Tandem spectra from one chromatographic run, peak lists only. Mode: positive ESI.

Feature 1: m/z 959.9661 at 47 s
|No.|mass|I %|
|---|---|---|
|1|959.967|100|
|2|958.020|17|
|3|130.072|14|
|4|742.918|14|
|5|345.963|10|
|6|759.197|10|
|7|214.885|9|
|8|227.078|9|
|9|477.246|8|
|10|429.170|7|

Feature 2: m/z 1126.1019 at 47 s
|No.|mass|I %|
|---|---|---|
|1|205.098|100|
|2|188.071|46|
|3|922.014|31|
|4|206.102|13|
|5|189.074|7|
|6|923.018|5|
|7|203.137|3|
|8|159.094|3|
|9|789.971|2|

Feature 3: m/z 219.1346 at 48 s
|No.|mass|I %|
|---|---|---|
|1|219.137|100|
|2|176.122|35|
|3|149.139|11|
|4|173.125|9|
|5|201.114|8|
|6|172.098|7|
|7|209.066|7|
|8|177.113|6|
|9|132.095|4|

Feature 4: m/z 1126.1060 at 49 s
|No.|mass|I %|
|---|---|---|
|1|205.096|100|
|2|188.070|44|
|3|922.006|22|
|4|206.099|12|
|5|923.014|4|
|6|203.135|4|
|7|189.072|3|
|8|321.925|2|
|9|677.984|2|

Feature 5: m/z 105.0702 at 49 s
|No.|mass|I %|
|---|---|---|
|1|105.071|100|
|2|105.042|13|
|3|104.073|11|
|4|105.124|5|

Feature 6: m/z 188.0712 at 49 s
|No.|mass|I %|
|---|---|---|
|1|188.072|100|
|2|146.061|15|
|3|143.119|10|
|4|170.066|3|
|5|132.104|3|
|6|181.953|3|
|7|144.087|3|
|8|143.069|2|
|9|183.955|2|
|10|107.954|2|

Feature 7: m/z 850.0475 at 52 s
|No.|mass|I %|
|---|---|---|
|1|808.002|100|
|2|850.049|36|
|3|809.006|14|
|4|675.990|13|
|5|655.994|7|
|6|319.925|6|
|7|563.982|5|
|8|810.003|5|
|9|339.935|4|
|10|471.965|4|

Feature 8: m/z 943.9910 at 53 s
|No.|mass|I %|
|---|---|---|
|1|943.979|100|
|2|368.975|7|
|3|250.061|7|
|4|424.491|7|
|5|729.981|7|
|6|407.183|6|
|7|470.083|6|
|8|249.059|5|
|9|369.078|5|
|10|569.059|5|

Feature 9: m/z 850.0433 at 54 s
|No.|mass|I %|
|---|---|---|
|1|808.000|100|
|2|850.045|37|
|3|675.987|23|
|4|809.008|11|
|5|563.973|8|
|6|655.998|7|
|7|543.956|5|
|8|583.977|5|
|9|676.994|5|
|10|635.980|4|

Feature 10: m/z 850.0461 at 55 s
|No.|mass|I %|
|---|---|---|
|1|807.996|100|
|2|850.043|37|
|3|808.999|22|
|4|675.992|15|
|5|543.976|7|
|6|451.952|5|
|7|328.966|4|
|8|320.915|4|
|9|563.968|4|
|10|359.946|4|

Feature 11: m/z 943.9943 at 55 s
|No.|mass|I %|
|---|---|---|
|1|943.991|100|
|2|584.982|12|
|3|206.095|10|
|4|429.131|10|
|5|490.129|9|
|6|405.104|9|
|7|249.061|9|
|8|366.000|8|
|9|424.479|8|
|10|489.016|8|

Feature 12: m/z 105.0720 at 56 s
|No.|mass|I %|
|---|---|---|
|1|105.070|100|
|2|95.050|14|
|3|79.052|11|

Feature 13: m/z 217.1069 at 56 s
|No.|mass|I %|
|---|---|---|
|1|217.105|100|
|2|110.075|13|
|3|170.041|13|
|4|173.081|13|
|5|192.963|12|
|6|171.108|9|
|7|203.078|8|
|8|201.150|7|
|9|191.052|6|
|10|84.052|4|

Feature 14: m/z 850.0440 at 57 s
|No.|mass|I %|
|---|---|---|
|1|808.006|100|
|2|809.028|21|
|3|675.985|18|
|4|695.998|6|
|5|563.967|6|
|6|635.986|5|
|7|431.955|5|
|8|451.962|3|
|9|512.067|3|
|10|227.004|3|

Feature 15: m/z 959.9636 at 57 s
|No.|mass|I %|
|---|---|---|
|1|959.965|100|
|2|957.988|48|
|3|922.040|18|
|4|456.005|17|
|5|514.896|13|
|6|447.922|12|
|7|559.965|12|
|8|545.928|12|
|9|509.924|11|
|10|506.984|11|

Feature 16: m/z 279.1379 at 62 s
|No.|mass|I %|
|---|---|---|
|1|279.137|100|
|2|116.072|49|
|3|166.092|46|
|4|214.110|31|
|5|263.107|24|
|6|91.056|22|
|7|220.016|21|
|8|147.045|18|
|9|264.104|18|
|10|136.078|18|

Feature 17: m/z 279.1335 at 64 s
|No.|mass|I %|
|---|---|---|
|1|279.137|100|
|2|136.079|42|
|3|116.076|38|
|4|277.211|30|
|5|123.119|23|
|6|236.127|22|
|7|156.073|19|
|8|121.069|16|
|9|233.125|15|
|10|260.171|13|

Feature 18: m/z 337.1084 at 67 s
|No.|mass|I %|
|---|---|---|
|1|337.106|100|
|2|188.076|13|
|3|288.206|9|
|4|227.064|8|
|5|214.115|8|
|6|205.103|6|
|7|239.090|5|
|8|329.190|5|
|9|206.101|4|
|10|295.058|4|

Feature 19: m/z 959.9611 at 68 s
|No.|mass|I %|
|---|---|---|
|1|959.960|100|
|2|958.005|38|
|3|547.050|30|
|4|957.963|28|
|5|958.051|27|
|6|556.935|26|
|7|675.020|25|
|8|714.994|23|
|9|833.124|22|
|10|791.006|21|

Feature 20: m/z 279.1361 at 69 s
|No.|mass|I %|
|---|---|---|
|1|279.136|100|
|2|116.073|21|
|3|207.143|12|
|4|114.051|12|
|5|95.086|11|
|6|235.206|8|
|7|120.077|8|
|8|135.082|8|
|9|250.071|8|
|10|233.134|7|

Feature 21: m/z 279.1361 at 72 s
|No.|mass|I %|
|---|---|---|
|1|279.136|100|
|2|136.075|18|
|3|263.112|18|
|4|277.246|16|
|5|233.140|15|
|6|116.074|14|
|7|235.099|14|
|8|221.100|12|
|9|156.082|11|
|10|262.097|11|

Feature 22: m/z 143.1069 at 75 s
|No.|mass|I %|
|---|---|---|
|1|115.965|100|
|2|143.107|100|

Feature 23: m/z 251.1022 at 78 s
|No.|mass|I %|
|---|---|---|
|1|251.102|100|
|2|93.070|21|
|3|233.194|20|
|4|234.167|18|
|5|249.157|15|
|6|152.046|14|
|7|233.851|4|

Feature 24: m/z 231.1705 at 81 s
|No.|mass|I %|
|---|---|---|
|1|231.174|100|
|2|86.100|25|
|3|117.072|22|
|4|109.102|15|
|5|116.075|14|
|6|184.100|13|
|7|134.083|12|
|8|185.159|12|
|9|171.100|11|
|10|213.081|8|

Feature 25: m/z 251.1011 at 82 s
|No.|mass|I %|
|---|---|---|
|1|249.159|100|
|2|184.027|70|
|3|215.095|65|

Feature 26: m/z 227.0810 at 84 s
|No.|mass|I %|
|---|---|---|
|1|227.079|100|
|2|183.114|69|
|3|101.060|63|
|4|181.957|61|
|5|184.123|30|
|6|211.106|24|
|7|99.054|15|

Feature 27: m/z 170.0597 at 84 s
|No.|mass|I %|
|---|---|---|
|1|170.059|100|
|2|141.090|7|

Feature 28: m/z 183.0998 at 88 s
|No.|mass|I %|
|---|---|---|
|1|183.100|100|
|2|159.969|29|
|3|97.970|19|
|4|162.006|12|
|5|113.966|9|
|6|136.035|9|
|7|178.984|9|
|8|141.944|7|
|9|166.090|6|
|10|165.090|6|

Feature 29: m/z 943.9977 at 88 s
|No.|mass|I %|
|---|---|---|
|1|943.992|100|
|2|424.458|19|
|3|588.149|12|
|4|431.166|8|
|5|666.157|8|
|6|419.011|7|
|7|388.010|7|
|8|309.084|7|
|9|309.146|7|
|10|639.213|7|

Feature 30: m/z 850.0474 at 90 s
|No.|mass|I %|
|---|---|---|
|1|808.009|100|
|2|850.051|41|
|3|809.000|19|
|4|676.001|16|
|5|563.968|9|
|6|543.964|8|
|7|319.944|7|
|8|471.966|7|
|9|340.930|6|
|10|245.941|6|

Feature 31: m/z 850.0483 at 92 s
|No.|mass|I %|
|---|---|---|
|1|808.003|100|
|2|850.055|22|
|3|675.986|12|
|4|299.934|11|
|5|808.997|11|
|6|543.973|6|
|7|563.975|6|
|8|245.933|5|
|9|227.925|4|
|10|655.986|4|

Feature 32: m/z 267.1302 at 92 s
|No.|mass|I %|
|---|---|---|
|1|267.131|100|
|2|237.222|32|
|3|77.040|32|
|4|254.025|30|
|5|248.092|28|
|6|95.062|27|
|7|209.090|19|
|8|185.236|7|
|9|249.118|5|

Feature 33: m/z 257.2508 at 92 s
|No.|mass|I %|
|---|---|---|
|1|257.248|100|
|2|238.228|23|
|3|240.159|21|
|4|131.103|17|
|5|115.074|17|
|6|117.093|15|
|7|167.104|15|
|8|185.150|13|
|9|242.232|13|
|10|139.113|13|

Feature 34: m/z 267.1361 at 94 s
|No.|mass|I %|
|---|---|---|
|1|166.089|100|
|2|127.109|80|
|3|146.063|80|
|4|164.150|80|
|5|207.100|78|
|6|251.197|72|
|7|199.053|68|
|8|251.240|62|
|9|237.062|59|

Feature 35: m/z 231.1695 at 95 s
|No.|mass|I %|
|---|---|---|
|1|231.173|100|
|2|86.101|8|
|3|187.059|8|
|4|130.073|8|
|5|206.967|7|
|6|212.114|7|
|7|184.123|6|
|8|116.072|6|
|9|185.170|6|
|10|84.044|5|

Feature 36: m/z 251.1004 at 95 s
|No.|mass|I %|
|---|---|---|
|1|136.936|100|
|2|191.104|93|
|3|166.042|63|
|4|182.052|54|

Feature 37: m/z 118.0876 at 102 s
|No.|mass|I %|
|---|---|---|
|1|118.088|100|
|2|118.526|5|

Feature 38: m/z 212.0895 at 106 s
|No.|mass|I %|
|---|---|---|
|1|212.091|100|
|2|109.102|32|
|3|151.075|25|
|4|112.086|21|
|5|151.113|19|
|6|195.107|12|
|7|195.221|5|

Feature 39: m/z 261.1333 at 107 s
|No.|mass|I %|
|---|---|---|
|1|261.132|100|
|2|188.071|8|
|3|86.096|5|
|4|159.095|5|
|5|220.074|5|
|6|125.059|4|
|7|200.203|4|
|8|104.059|3|
|9|242.182|3|
|10|201.128|3|

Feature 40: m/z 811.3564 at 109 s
|No.|mass|I %|
|---|---|---|
|1|811.367|100|
|2|631.170|30|
|3|221.129|25|
|4|536.247|22|
|5|414.143|20|
|6|254.151|19|
|7|242.083|17|
|8|516.214|17|
|9|356.171|16|
|10|508.264|16|

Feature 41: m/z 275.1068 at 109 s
|No.|mass|I %|
|---|---|---|
|1|275.109|100|
|2|205.109|10|
|3|202.092|9|
|4|87.101|9|
|5|251.969|8|
|6|213.128|8|
|7|239.107|8|
|8|174.103|8|
|9|168.078|7|
|10|212.100|7|

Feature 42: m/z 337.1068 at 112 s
|No.|mass|I %|
|---|---|---|
|1|335.173|100|
|2|293.184|90|
|3|312.190|87|
|4|163.060|72|
|5|290.040|51|
|6|197.168|49|
|7|334.280|48|
|8|183.105|39|
|9|319.134|31|
|10|246.063|29|

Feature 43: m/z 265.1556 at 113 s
|No.|mass|I %|
|---|---|---|
|1|175.070|100|
|2|202.111|82|
|3|120.078|70|
|4|91.058|69|
|5|217.093|67|
|6|255.147|67|
|7|223.092|64|
|8|130.056|57|
|9|101.112|56|
|10|203.148|53|

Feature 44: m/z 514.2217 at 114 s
|No.|mass|I %|
|---|---|---|
|1|235.093|100|
|2|148.062|41|
|3|183.116|31|
|4|102.054|21|
|5|199.068|17|
|6|184.123|13|
|7|236.095|11|
|8|110.073|11|
|9|326.148|10|
|10|239.113|10|

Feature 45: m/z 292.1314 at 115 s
|No.|mass|I %|
|---|---|---|
|1|292.132|100|
|2|227.111|23|
|3|123.040|21|
|4|243.077|19|
|5|245.089|19|
|6|173.128|18|
|7|215.019|17|
|8|162.068|17|
|9|188.072|16|
|10|215.130|16|

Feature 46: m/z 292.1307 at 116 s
|No.|mass|I %|
|---|---|---|
|1|292.133|100|
|2|276.168|29|
|3|120.085|26|
|4|136.076|25|
|5|249.114|24|
|6|86.092|23|
|7|124.052|22|
|8|255.120|22|
|9|158.089|21|
|10|165.059|21|

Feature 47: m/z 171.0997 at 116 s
|No.|mass|I %|
|---|---|---|
|1|171.098|100|
|2|162.016|17|

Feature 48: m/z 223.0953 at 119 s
|No.|mass|I %|
|---|---|---|
|1|223.097|100|
|2|115.084|16|
|3|205.121|16|
|4|97.101|15|

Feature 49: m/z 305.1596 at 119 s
|No.|mass|I %|
|---|---|---|
|1|305.163|100|
|2|205.103|11|
|3|246.133|10|
|4|275.100|9|
|5|286.070|8|
|6|275.124|7|
|7|303.113|7|
|8|190.024|7|
|9|244.091|7|
|10|209.108|6|

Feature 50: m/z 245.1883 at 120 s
|No.|mass|I %|
|---|---|---|
|1|245.188|100|
|2|86.101|20|
|3|132.030|15|
|4|187.099|12|
|5|199.175|11|
|6|132.106|10|
|7|89.059|9|
|8|200.186|9|
|9|113.963|8|
|10|219.112|7|

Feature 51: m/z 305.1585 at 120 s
|No.|mass|I %|
|---|---|---|
|1|305.157|100|
|2|86.096|13|
|3|186.092|12|
|4|244.139|12|
|5|136.075|12|
|6|138.060|10|
|7|286.177|10|
|8|246.171|8|
|9|211.081|7|
|10|191.118|7|

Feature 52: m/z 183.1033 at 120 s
|No.|mass|I %|
|---|---|---|
|1|183.104|100|
|2|159.970|91|
|3|139.079|37|
|4|95.087|19|
|5|165.093|18|
|6|177.975|18|
|7|141.957|16|
|8|166.094|15|
|9|123.078|5|

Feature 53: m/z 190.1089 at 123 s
|No.|mass|I %|
|---|---|---|
|1|144.105|100|
|2|190.108|80|
|3|172.100|18|
|4|145.109|8|
|5|167.974|4|
|6|153.126|3|
|7|118.091|2|
|8|115.089|2|
|9|116.070|2|

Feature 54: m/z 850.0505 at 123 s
|No.|mass|I %|
|---|---|---|
|1|807.998|100|
|2|808.996|25|
|3|675.978|13|
|4|809.049|9|
|5|299.926|6|
|6|186.079|6|
|7|236.955|6|
|8|380.780|5|
|9|655.971|5|
|10|460.994|5|

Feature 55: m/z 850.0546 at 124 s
|No.|mass|I %|
|---|---|---|
|1|808.015|100|
|2|850.047|41|
|3|809.005|25|
|4|675.971|18|
|5|676.009|17|
|6|523.962|13|
|7|339.945|10|
|8|607.759|8|
|9|543.975|8|
|10|247.934|8|

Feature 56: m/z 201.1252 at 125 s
|No.|mass|I %|
|---|---|---|
|1|140.106|100|
|2|183.112|83|
|3|158.120|72|
|4|86.095|71|
|5|182.127|32|
|6|166.082|29|
|7|185.127|28|
|8|182.080|27|
|9|97.080|24|
|10|171.017|24|

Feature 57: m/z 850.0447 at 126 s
|No.|mass|I %|
|---|---|---|
|1|808.003|100|
|2|850.053|29|
|3|809.003|16|
|4|675.987|11|
|5|655.977|8|
|6|543.980|8|
|7|299.930|8|
|8|359.943|5|
|9|236.956|5|
|10|460.995|5|

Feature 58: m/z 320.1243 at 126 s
|No.|mass|I %|
|---|---|---|
|1|320.125|100|
|2|318.205|36|
|3|111.080|26|
|4|188.062|22|
|5|205.096|21|
|6|113.055|20|
|7|301.223|20|
|8|159.123|18|
|9|203.145|18|
|10|175.090|18|

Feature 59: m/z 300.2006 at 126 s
|No.|mass|I %|
|---|---|---|
|1|283.179|100|
|2|133.087|12|
|3|284.178|10|
|4|113.071|8|
|5|89.065|8|
|6|196.105|7|
|7|239.241|7|
|8|119.087|7|
|9|185.130|7|
|10|116.076|7|

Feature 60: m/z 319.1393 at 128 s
|No.|mass|I %|
|---|---|---|
|1|319.136|100|
|2|187.111|15|
|3|159.111|14|
|4|205.118|7|
|5|278.221|7|
|6|116.070|6|
|7|173.126|6|
|8|240.244|5|
|9|107.072|5|
|10|205.096|5|

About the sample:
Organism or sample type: Homo sapiens
Instrument: maXis
Preparation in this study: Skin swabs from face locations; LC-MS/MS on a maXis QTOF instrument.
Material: facial skin swab
Time: day 14, 0 hours after use
Treatment: Colgate facial cleanser
Study: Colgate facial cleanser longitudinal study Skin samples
